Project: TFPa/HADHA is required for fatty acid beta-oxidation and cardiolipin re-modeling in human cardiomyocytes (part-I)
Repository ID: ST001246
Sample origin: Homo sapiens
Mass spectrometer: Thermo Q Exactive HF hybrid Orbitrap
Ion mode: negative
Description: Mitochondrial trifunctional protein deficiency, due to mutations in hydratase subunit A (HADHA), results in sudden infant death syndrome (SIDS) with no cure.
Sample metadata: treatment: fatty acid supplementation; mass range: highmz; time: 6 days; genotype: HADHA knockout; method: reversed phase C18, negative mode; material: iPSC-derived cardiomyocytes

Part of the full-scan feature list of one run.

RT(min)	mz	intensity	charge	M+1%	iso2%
8.80	1471.474	1.3e5	1	72	13
8.81	1489.941	1.3e5	-	-	-
8.82	1577.973	1.3e5	1	82	-
8.82	1496.964	2.3e5	-	-	-
8.85	1558.958	4.5e5	-	-	-
8.86	1478.011	9.9e6	1	87	43
8.86	1499.993	2.6e6	1	90	-
8.87	1581.998	3.1e5	1	88	55
8.87	1584.974	2.1e5	1	75	34
8.94	1439.998	1.9e5	1	92	42
8.99	1504.027	8.3e5	1	95	45
8.99	1526.010	2.9e5	1	93	-
8.99	1466.014	1.8e5	1	87	45
8.99	1350.954	1.6e5	1	45	14
9.01	1349.950	1.9e5	-	-	-
9.05	1375.965	6.6e5	1	83	38
9.05	1425.978	4.6e5	-	-	-
9.05	1397.947	2.2e5	1	85	-
9.08	1401.981	2.2e6	1	84	41
9.08	1449.978	1.5e6	1	86	-
9.08	1423.963	6.7e5	1	89	-
9.08	1507.937	1.4e5	1	111	87
9.10	1531.974	1.6e5	1	98	-
9.10	1427.997	4.6e6	1	87	41
9.10	1478.005	1.6e6	-	-	-
9.10	1533.955	2.1e5	1	116	-
9.11	1458.025	2.4e5	1	22	11
9.11	1535.955	1.9e5	1	52	26
9.13	1454.012	6.2e6	1	90	42
9.13	1475.993	1.9e6	1	89	-
9.13	1557.999	2.4e5	1	89	-
9.16	1480.027	2.4e6	1	89	42
9.16	1559.987	1.6e5	1	135	104
9.16	1502.009	8.2e5	1	88	-
9.20	1507.048	2.4e5	-	-	-
9.23	1506.044	2.6e5	-	-	-
9.36	1377.982	8.1e5	1	84	40
9.36	1399.963	2.8e5	1	84	42
9.36	1428.995	2.2e5	-	-	-
9.38	1403.997	2.6e6	-	-	-
9.38	1406.005	1.0e6	1	34	9
9.38	1425.979	9.1e5	1	82	51
9.39	1405.002	2.3e6	-	-	-
9.39	1454.009	6.6e5	1	72	-
9.42	1430.013	1.5e6	1	90	41
9.42	1451.995	5.4e5	1	88	-
9.43	1459.038	1.5e5	-	-	-
9.45	1456.028	1.1e6	1	86	43
9.45	1478.010	3.9e5	1	85	-
9.47	1482.043	3.6e5	1	84	43
9.74	1432.030	2.4e5	1	85	42
9.78	1458.045	2.2e5	1	83	43
11.91	1264.029	2.0e5	1	90	41
12.01	1223.916	2.3e5	-	-	-
12.02	1222.915	2.4e5	-	-	-
12.02	1224.916	1.5e5	1	47	-
12.04	1262.012	2.8e5	1	94	46
12.12	1207.890	1.4e5	-	-	-
12.15	1304.168	6.8e5	1	102	51
12.15	1290.153	3.3e5	1	101	51
12.15	1280.124	2.9e5	1	103	84
12.15	1205.888	2.0e5	-	-	-
12.15	1336.999	1.4e5	-	-	-
12.17	1206.891	2.0e5	-	-	-
12.17	1337.998	1.4e5	-	-	-
12.21	1372.230	2.9e6	1	107	59
12.21	1358.215	1.3e6	1	105	57
12.21	1371.139	1.2e6	-	-	-
12.21	1348.186	1.1e6	1	107	89
12.21	1328.090	6.3e5	1	111	77
12.21	1256.051	5.5e5	1	105	63
12.21	1373.141	4.3e5	-	-	-
12.21	1247.933	4.0e5	1	109	74
12.21	1376.219	2.1e5	1	47	13
12.21	1484.224	2.1e5	-	-	-
12.21	1442.177	2.0e5	1	120	91
12.21	1430.096	2.0e5	1	113	83
12.23	1407.116	2.0e5	-	-	-
12.26	1440.294	1.9e6	1	109	61
12.26	1416.249	6.9e5	1	102	90
12.27	1426.278	8.4e5	1	114	66
12.27	1370.137	1.0e6	-	-	-
12.27	1372.140	8.5e5	-	-	-
12.27	1485.226	2.2e5	1	83	-
12.27	1406.108	2.0e5	-	-	-
12.27	1408.116	1.9e5	1	68	-
12.27	1554.307	1.8e5	-	-	-
12.27	1374.143	1.7e5	-	-	-
12.27	1292.028	1.5e5	1	109	94
12.30	1508.356	3.7e5	1	117	67
12.30	1494.340	1.8e5	1	115	67
12.38	1552.304	2.0e5	1	113	-
12.44	1208.300	4.9e5	-	-	-
12.45	1222.315	5.1e5	1	92	44
12.45	1209.303	4.6e5	1	46	15
12.49	1264.361	5.2e5	1	97	47
12.49	1250.346	4.6e5	1	96	47
12.49	1236.330	2.0e5	1	97	-
12.49	1278.377	1.9e5	1	107	47
12.50	1292.392	3.6e5	1	102	-
12.51	1306.408	3.8e5	1	100	52
12.51	1294.400	1.8e5	-	-	-
12.54	1320.424	1.4e5	1	102	51
12.54	1348.455	3.1e5	1	104	53
12.54	1334.439	2.9e5	1	105	55
12.58	1378.493	1.5e5	-	-	-
12.58	1376.486	2.5e5	1	112	-
12.59	1390.501	2.7e5	1	107	57
12.59	1363.474	1.3e5	1	55	-
12.61	1419.537	2.3e5	-	-	-
12.62	1432.549	2.2e5	1	108	58
12.62	1418.534	2.1e5	-	-	-
12.64	1460.580	1.3e5	1	112	62
12.66	1474.596	1.3e5	1	114	64
